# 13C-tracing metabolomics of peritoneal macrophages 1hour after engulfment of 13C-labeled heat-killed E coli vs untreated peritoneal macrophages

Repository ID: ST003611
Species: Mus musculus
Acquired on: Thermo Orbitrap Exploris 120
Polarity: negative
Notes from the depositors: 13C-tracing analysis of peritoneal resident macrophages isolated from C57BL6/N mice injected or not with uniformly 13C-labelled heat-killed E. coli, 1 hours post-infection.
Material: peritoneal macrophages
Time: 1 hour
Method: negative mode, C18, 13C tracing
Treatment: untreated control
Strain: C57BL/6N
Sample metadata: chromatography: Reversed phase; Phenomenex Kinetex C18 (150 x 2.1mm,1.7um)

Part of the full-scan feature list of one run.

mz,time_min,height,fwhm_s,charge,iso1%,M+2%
248.973,3.27,9.1e4,21,-,-,-
112.015,3.27,8.7e4,7,-,-,-
80.917,3.27,7.3e5,2,-,-,-
137.987,3.27,9.5e4,4,-,-,-
282.252,3.27,8.7e4,4,-,-,-
279.101,3.27,7.1e4,2,-,-,-
271.191,3.27,6.7e4,1,-,-,-
335.127,3.28,9.7e4,2,-,-,-
641.572,3.28,9.4e4,6,-,-,-
765.527,3.28,8.9e4,11,-,-,-
95.952,3.28,8.7e4,3,-,-,-
240.081,3.28,7.5e4,2,-,-,-
276.058,3.28,7.2e4,4,-,-,-
255.124,3.28,9.2e4,12,-,-,-
245.067,3.28,7.7e4,5,-,-,-
389.282,3.28,7.4e4,4,-,-,-
269.103,3.28,7.1e4,1,-,-,-
706.573,3.29,1.1e5,7,-,-,-
647.466,3.29,9.4e4,4,-,-,-
451.291,3.29,7.8e4,4,-,-,-
728.524,3.29,7.0e4,3,-,-,-
78.919,3.29,7.3e5,6,-,-,-
294.183,3.29,1.0e5,17,-,-,-
687.578,3.29,9.9e4,7,-,-,-
315.181,3.29,9.2e4,3,-,-,-
594.388,3.29,6.8e4,2,-,-,-
178.067,3.30,1.9e5,11,-,-,-
677.449,3.30,1.1e5,5,-,-,-
429.213,3.30,9.9e4,16,-,-,-
739.511,3.30,7.9e4,2,-,-,-
381.168,3.30,7.2e4,6,-,-,-
369.268,3.30,9.8e4,3,-,-,-
389.335,3.30,9.4e4,5,-,-,-
185.046,3.30,7.8e4,2,-,-,-
389.288,3.31,1.1e5,2,-,-,-
306.197,3.31,9.5e4,4,-,-,-
79.957,3.31,9.5e4,1,-,-,-
130.957,3.31,7.0e4,2,-,-,-
417.322,3.31,5.9e5,2,1,29,-
128.960,3.31,8.5e4,2,-,-,-
285.134,3.31,7.9e4,8,-,-,-
80.917,3.32,7.8e5,14,-,-,-
393.278,3.32,5.2e5,2,1,25,33
279.101,3.32,9.5e4,14,-,-,-
80.002,3.32,9.5e4,2,-,-,-
397.163,3.32,8.2e4,3,-,-,-
301.166,3.32,7.9e4,4,-,-,-
561.438,3.32,6.8e4,3,-,-,-
213.186,3.32,1.0e5,7,-,-,-
329.161,3.32,9.3e4,5,-,-,-
381.338,3.32,9.1e4,4,-,-,-
147.019,3.32,6.9e4,3,-,-,-
187.134,3.32,7.8e4,5,-,-,-
507.478,3.32,7.8e4,4,-,-,-
235.137,3.33,1.2e5,18,-,-,-
183.103,3.33,1.0e5,3,-,-,-
95.952,3.33,9.2e4,12,-,-,-
303.145,3.33,8.1e4,4,-,-,-
136.893,3.33,8.0e4,6,-,-,-
138.020,3.33,7.7e4,2,-,-,-
155.035,3.33,7.4e4,2,-,-,-
337.142,3.33,7.2e4,3,-,-,-
335.127,3.33,6.7e4,2,-,-,-
599.544,3.33,7.2e5,2,1,35,-
365.237,3.33,2.1e5,2,-,-,-
369.267,3.33,1.4e5,6,-,-,-
743.641,3.33,1.1e5,2,-,-,-
739.512,3.33,1.0e5,5,-,-,-
119.976,3.33,9.4e4,6,-,-,-
672.497,3.33,9.2e4,6,-,-,-
227.165,3.33,7.6e4,4,-,-,-
239.129,3.33,7.2e4,2,-,-,-
215.129,3.34,8.4e4,6,-,-,-
509.337,3.34,8.2e4,1,-,-,-
287.150,3.34,7.5e4,1,-,-,-
140.986,3.34,7.3e4,5,-,-,-
313.129,3.34,6.9e4,3,-,-,-
872.694,3.34,6.8e4,2,-,-,-
365.250,3.34,1.2e5,11,-,-,-
597.350,3.34,1.1e5,14,-,-,-
134.035,3.34,9.1e4,16,-,-,-
116.035,3.34,8.4e4,6,-,-,-
383.280,3.34,7.3e4,2,-,-,-
389.272,3.34,7.1e4,2,-,-,-
291.145,3.34,7.0e4,3,-,-,-
97.328,3.35,1.7e5,3,-,-,-
681.552,3.35,7.0e4,2,-,-,-
572.482,3.35,8.3e4,3,-,-,-
535.403,3.36,3.3e5,33,-,-,-
612.385,3.36,9.0e4,3,-,-,-
339.291,3.36,8.5e4,11,-,-,-
79.957,3.36,8.2e4,6,-,-,-
174.049,3.36,7.8e4,7,-,-,-
715.511,3.36,7.4e4,2,-,-,-
211.098,3.36,7.2e4,6,-,-,-
795.550,3.36,1.3e5,30,-,-,-
765.549,3.36,1.1e5,5,-,-,-
112.015,3.36,1.0e5,6,-,-,-
332.676,3.36,9.4e4,3,-,-,-
501.398,3.36,9.1e4,2,-,-,-
327.164,3.36,7.8e4,2,-,-,-
355.286,3.36,7.4e4,2,-,-,-
487.346,3.36,6.9e4,3,-,-,-
112.999,3.37,8.7e4,4,-,-,-
341.270,3.37,7.5e4,1,-,-,-
185.075,3.37,1.6e5,3,-,-,-
196.843,3.37,9.9e4,12,-,-,-
203.093,3.37,7.4e4,10,-,-,-
147.019,3.38,8.0e4,4,-,-,-
729.625,3.38,7.6e4,6,-,-,-
495.304,3.38,1.5e5,4,-,-,-
309.111,3.38,9.3e4,8,-,-,-
306.197,3.38,9.0e4,7,-,-,-
275.114,3.38,8.0e4,3,-,-,-
285.098,3.38,7.7e4,2,-,-,-
343.212,3.38,7.0e4,5,-,-,-
459.327,3.39,2.7e5,2,1,39,-
197.082,3.39,8.3e4,3,-,-,-
561.438,3.39,8.2e4,4,-,-,-
423.179,3.39,7.8e4,4,-,-,-
295.264,3.39,4.6e5,2,1,24,-
65.015,3.39,9.9e4,12,-,-,-
183.066,3.39,7.6e4,2,-,-,-
73.029,3.40,8.3e4,4,-,-,-
182.010,3.40,1.2e5,11,-,-,-
278.188,3.40,9.9e4,4,-,-,-
79.957,3.40,9.6e4,6,-,-,-
313.239,3.40,8.4e4,12,-,-,-
343.177,3.40,7.0e4,4,-,-,-
97.328,3.41,1.6e5,1,-,-,-
287.150,3.41,9.3e4,3,-,-,-
331.140,3.41,9.2e4,12,-,-,-
647.466,3.41,9.1e4,4,-,-,-
446.171,3.41,2.4e5,13,-,-,-
407.266,3.41,1.2e5,31,-,-,-
155.866,3.41,1.2e5,1,-,-,-
269.103,3.41,1.2e5,2,-,-,-
603.448,3.41,1.0e5,6,-,-,-
365.249,3.41,1.0e5,4,-,-,-
672.497,3.41,9.4e4,5,-,-,-
345.155,3.41,8.1e4,2,-,-,-
200.986,3.41,7.8e4,4,-,-,-
381.337,3.41,7.0e4,2,-,-,-
612.386,3.41,6.9e4,2,-,-,-
679.546,3.41,8.1e5,38,1,56,-
569.329,3.41,4.7e5,42,-,-,-
705.571,3.41,4.0e5,42,1,24,-
389.292,3.41,3.8e5,6,-,-,-
288.778,3.41,3.6e5,55,-,-,-
655.455,3.41,3.5e5,18,-,-,-
159.030,3.41,1.1e5,5,-,-,-
241.145,3.41,1.1e5,3,-,-,-
779.571,3.41,9.7e4,5,-,-,-
143.108,3.41,9.6e4,6,-,-,-
189.040,3.41,9.1e4,6,-,-,-
752.557,3.41,8.4e4,4,-,-,-
451.325,3.41,7.8e4,2,-,-,-
75.284,3.41,7.6e4,6,-,-,-
276.029,3.41,7.5e4,3,-,-,-
443.259,3.41,7.5e4,3,-,-,-
301.166,3.41,6.8e4,5,-,-,-
116.972,3.42,1.2e5,35,-,-,-
501.398,3.42,8.5e4,2,-,-,-
329.161,3.42,8.0e4,3,-,-,-
137.987,3.42,7.0e4,6,-,-,-
78.919,3.42,7.2e5,6,-,-,-
152.002,3.42,8.8e4,4,-,-,-
395.148,3.42,7.1e4,2,-,-,-
125.061,3.43,1.1e5,15,-,-,-
135.042,3.43,9.1e4,8,-,-,-
792.531,3.43,7.3e4,6,-,-,-
715.511,3.43,7.3e4,3,-,-,-
596.348,3.44,3.0e5,38,-,-,-
369.269,3.44,9.7e4,3,-,-,-
138.971,3.44,7.1e4,2,-,-,-
570.331,3.45,1.7e5,31,-,-,-
192.083,3.45,8.5e4,2,-,-,-
140.986,3.45,7.9e4,3,-,-,-
311.157,3.45,7.8e4,5,-,-,-
239.092,3.45,7.2e4,6,-,-,-
343.212,3.45,6.9e4,2,-,-,-
740.501,3.45,6.7e4,2,-,-,-
339.291,3.45,8.8e4,6,-,-,-
505.375,3.45,8.1e4,2,-,-,-
235.137,3.45,1.0e5,5,-,-,-
746.562,3.45,6.8e4,2,-,-,-
420.152,3.46,1.1e5,2,-,-,-
411.348,3.46,1.1e5,9,-,-,-
341.270,3.46,8.4e4,2,-,-,-
116.035,3.46,7.4e4,5,-,-,-
523.377,3.46,1.4e5,25,-,-,-
365.249,3.46,9.8e4,3,-,-,-
240.081,3.46,8.8e4,21,-,-,-
653.536,3.46,7.8e4,5,-,-,-
245.139,3.46,7.7e4,4,-,-,-
379.252,3.46,7.0e4,3,-,-,-
302.073,3.47,1.5e5,7,-,-,-
97.328,3.47,1.3e5,8,-,-,-
83.050,3.47,8.9e4,7,-,-,-
509.386,3.47,8.6e4,2,-,-,-
699.497,3.47,8.2e4,8,-,-,-
347.171,3.47,7.6e4,2,-,-,-
327.164,3.47,7.3e4,3,-,-,-
285.098,3.47,6.9e4,2,-,-,-
779.572,3.47,6.7e4,2,-,-,-
423.384,3.47,2.1e5,3,-,-,-
729.563,3.47,1.0e5,18,-,-,-
283.137,3.47,9.2e4,14,-,-,-
572.328,3.47,8.3e4,2,-,-,-
365.280,3.47,8.2e4,1,-,-,-
271.082,3.47,8.0e4,3,-,-,-
227.165,3.47,7.9e4,4,-,-,-
377.290,3.47,7.8e4,7,-,-,-
712.492,3.47,7.8e4,3,-,-,-
453.190,3.47,7.0e4,3,-,-,-
367.153,3.47,6.9e4,5,-,-,-
171.030,3.48,1.1e5,4,-,-,-
515.282,3.48,1.0e5,14,-,-,-
145.087,3.48,9.8e4,11,-,-,-
79.957,3.48,7.2e4,4,-,-,-
196.843,3.48,1.2e5,6,-,-,-
687.579,3.48,8.2e4,7,-,-,-
641.573,3.48,7.9e4,8,-,-,-
271.228,3.48,7.8e4,12,-,-,-
571.326,3.49,1.9e5,44,-,-,-
161.046,3.49,9.1e4,4,-,-,-
501.398,3.49,8.5e4,2,-,-,-
342.199,3.49,8.3e4,5,-,-,-
677.449,3.49,7.3e4,5,-,-,-
295.264,3.49,3.0e5,2,-,-,-
314.328,3.49,9.5e4,2,-,-,-
765.548,3.49,7.6e4,4,-,-,-
495.304,3.50,1.4e5,2,-,-,-
459.327,3.50,2.8e5,3,1,45,-
315.181,3.50,1.1e5,6,-,-,-
505.375,3.50,8.4e4,4,-,-,-
345.156,3.50,9.7e4,3,-,-,-
87.020,3.50,8.4e4,6,-,-,-
283.119,3.50,8.1e4,3,-,-,-
381.247,3.50,7.6e4,2,-,-,-
365.249,3.51,1.1e5,7,-,-,-
73.029,3.51,7.2e4,8,-,-,-
192.083,3.51,9.6e4,4,-,-,-
276.058,3.51,9.5e4,5,-,-,-
389.292,3.52,3.3e5,7,-,-,-
79.957,3.52,1.2e5,7,-,-,-
821.566,3.52,9.4e4,4,-,-,-
752.558,3.52,9.1e4,2,-,-,-
255.124,3.52,7.1e4,2,-,-,-
158.912,3.52,7.1e4,6,-,-,-
95.976,3.52,9.8e4,3,-,-,-
366.218,3.52,8.8e4,4,-,-,-
215.129,3.52,7.9e4,7,-,-,-
239.092,3.52,7.6e4,2,-,-,-
381.132,3.52,7.0e4,3,-,-,-
112.015,3.53,9.9e4,3,-,-,-
411.179,3.53,9.0e4,8,-,-,-
183.066,3.53,8.2e4,5,-,-,-
612.385,3.53,7.5e4,2,-,-,-
80.917,3.53,8.1e5,4,-,-,-
369.301,3.53,1.5e5,8,-,-,-
155.035,3.53,8.8e4,6,-,-,-
182.010,3.54,8.5e4,6,-,-,-
701.513,3.54,8.2e4,5,-,-,-
95.952,3.54,8.1e4,2,-,-,-
273.075,3.54,7.5e4,2,-,-,-
329.124,3.54,6.7e4,2,-,-,-
698.513,3.54,9.7e4,11,-,-,-
275.150,3.54,7.5e4,2,-,-,-
451.325,3.54,7.2e4,3,-,-,-
185.155,3.54,6.8e4,2,-,-,-
99.926,3.55,2.4e5,10,-,-,-
381.169,3.55,8.7e4,8,-,-,-
351.122,3.55,1.3e5,11,-,-,-
393.169,3.55,1.2e5,20,-,-,-
359.171,3.55,8.9e4,4,-,-,-
173.046,3.56,8.4e5,2,-,-,-
366.223,3.56,2.9e5,30,-,-,-
214.859,3.56,1.7e5,4,-,-,-
276.030,3.56,1.1e5,8,-,-,-
353.200,3.56,9.9e4,1,-,-,-
365.137,3.56,8.8e4,4,-,-,-
792.531,3.56,8.7e4,4,-,-,-
113.024,3.56,7.2e4,4,-,-,-
222.121,3.56,6.8e4,7,-,-,-
467.287,3.56,5.0e5,35,-,-,-
293.080,3.56,1.4e5,17,-,-,-
379.244,3.56,9.2e4,2,-,-,-
795.550,3.56,9.0e4,5,-,-,-
365.280,3.56,8.7e4,5,-,-,-
845.611,3.56,8.4e4,6,-,-,-
342.178,3.57,3.7e5,17,-,-,-
295.096,3.57,1.1e5,9,-,-,-
249.078,3.57,1.1e5,1,-,-,-
514.359,3.57,1.0e5,18,-,-,-
524.242,3.57,9.9e4,6,-,-,-
140.986,3.57,7.8e4,4,-,-,-
75.284,3.57,7.6e4,5,-,-,-
290.776,3.57,1.4e5,34,-,-,-
102.923,3.57,1.2e5,5,-,-,-
271.082,3.57,1.1e5,5,-,-,-
381.260,3.57,8.4e4,4,-,-,-
235.112,3.57,8.0e4,8,-,-,-
389.282,3.58,9.4e4,11,-,-,-
279.127,3.58,7.5e4,2,-,-,-
239.060,3.58,1.4e5,5,-,-,-
420.152,3.58,9.3e4,4,-,-,-
147.019,3.58,9.1e4,11,-,-,-
653.459,3.59,7.6e5,41,-,-,-
119.926,3.59,5.8e5,5,-,-,-
156.866,3.59,1.8e5,5,-,-,-
202.970,3.59,1.4e5,11,-,-,-
547.422,3.59,1.4e5,12,-,-,-
97.328,3.59,1.2e5,9,-,-,-
158.863,3.59,1.1e5,4,-,-,-
313.239,3.59,1.1e5,4,-,-,-
107.923,3.59,1.0e5,4,-,-,-
213.186,3.59,9.5e4,13,-,-,-
323.127,3.59,9.1e4,6,-,-,-
159.103,3.59,8.6e4,6,-,-,-
211.098,3.59,7.8e4,7,-,-,-
217.854,3.59,3.3e5,6,-,-,-
120.923,3.59,2.9e5,6,-,-,-
307.096,3.59,1.0e5,23,-,-,-
287.150,3.59,8.7e4,2,-,-,-
367.153,3.59,7.8e4,4,-,-,-
80.917,3.59,7.3e5,1,-,-,-
411.348,3.59,8.1e4,5,-,-,-
345.156,3.59,6.9e4,4,-,-,-
765.549,3.60,9.1e4,7,-,-,-
739.512,3.60,8.8e4,11,-,-,-
495.303,3.60,8.1e4,6,-,-,-
445.336,3.60,7.6e4,1,-,-,-
171.030,3.60,7.0e4,4,-,-,-
78.919,3.60,7.6e5,43,-,-,-
160.937,3.60,1.8e5,5,-,-,-
792.531,3.60,8.5e4,2,-,-,-
804.613,3.61,1.2e5,9,-,-,-
196.843,3.61,1.0e5,5,-,-,-
672.497,3.61,8.1e4,2,-,-,-
367.216,3.61,1.6e5,23,-,-,-
681.551,3.61,7.4e4,2,-,-,-
451.210,3.61,6.7e4,4,-,-,-
80.917,3.62,8.2e5,3,-,-,-
137.987,3.62,8.3e4,3,-,-,-
119.976,3.62,8.3e4,6,-,-,-
180.007,3.62,7.0e4,2,-,-,-
759.509,3.62,1.6e5,6,-,-,-
255.124,3.62,8.5e4,5,-,-,-
75.284,3.62,7.3e4,3,-,-,-
389.293,3.63,3.2e5,7,-,-,-
160.937,3.63,2.3e5,1,-,-,-
347.094,3.63,1.4e5,18,-,-,-
468.290,3.63,1.2e5,19,-,-,-
603.448,3.63,9.5e4,9,-,-,-
199.134,3.63,8.8e4,4,-,-,-
813.548,3.63,8.6e4,4,-,-,-
377.290,3.63,6.8e4,3,-,-,-
160.943,3.63,1.2e5,6,-,-,-
352.044,3.63,1.2e5,3,-,-,-
271.228,3.63,1.0e5,4,-,-,-
185.075,3.63,9.6e4,9,-,-,-
185.155,3.63,8.6e4,5,-,-,-
87.009,3.64,7.5e5,4,-,-,-
389.296,3.64,1.8e5,3,-,-,-
279.101,3.64,9.5e4,5,-,-,-
345.168,3.64,9.3e4,11,-,-,-
411.179,3.64,8.6e4,1,-,-,-
171.048,3.64,7.3e4,3,-,-,-
844.607,3.64,1.7e5,2,-,-,-
344.175,3.64,1.6e5,2,-,-,-
152.002,3.64,1.4e5,6,-,-,-
444.245,3.64,1.2e5,13,-,-,-
712.492,3.64,1.1e5,6,-,-,-
561.401,3.64,9.2e4,2,-,-,-
247.119,3.64,9.1e4,2,-,-,-
240.077,3.65,1.2e5,35,-,-,-
755.527,3.65,1.1e5,30,-,-,-
187.134,3.65,1.0e5,3,-,-,-
489.362,3.65,6.7e4,2,-,-,-
116.931,3.65,6.5e5,4,-,-,-
239.129,3.65,9.8e4,2,-,-,-
83.025,3.66,7.5e5,7,-,-,-
122.976,3.66,2.6e5,12,-,-,-
257.939,3.66,1.5e5,11,-,-,-
65.015,3.66,1.4e5,5,-,-,-
291.145,3.66,9.7e4,3,-,-,-
277.051,3.66,5.9e5,17,-,-,-
156.945,3.66,4.3e5,9,-,-,-
153.869,3.66,1.4e5,4,-,-,-
315.109,3.66,1.2e5,8,-,-,-
111.045,3.66,9.6e4,4,-,-,-
137.892,3.67,3.7e5,6,-,-,-
160.937,3.67,2.7e5,5,-,-,-
201.958,3.67,2.3e5,10,-,-,-
429.213,3.67,1.7e5,5,-,-,-
196.029,3.67,1.4e5,5,-,-,-
669.298,3.67,1.2e5,4,-,-,-
347.171,3.67,1.2e5,5,-,-,-
209.095,3.67,9.5e4,2,-,-,-
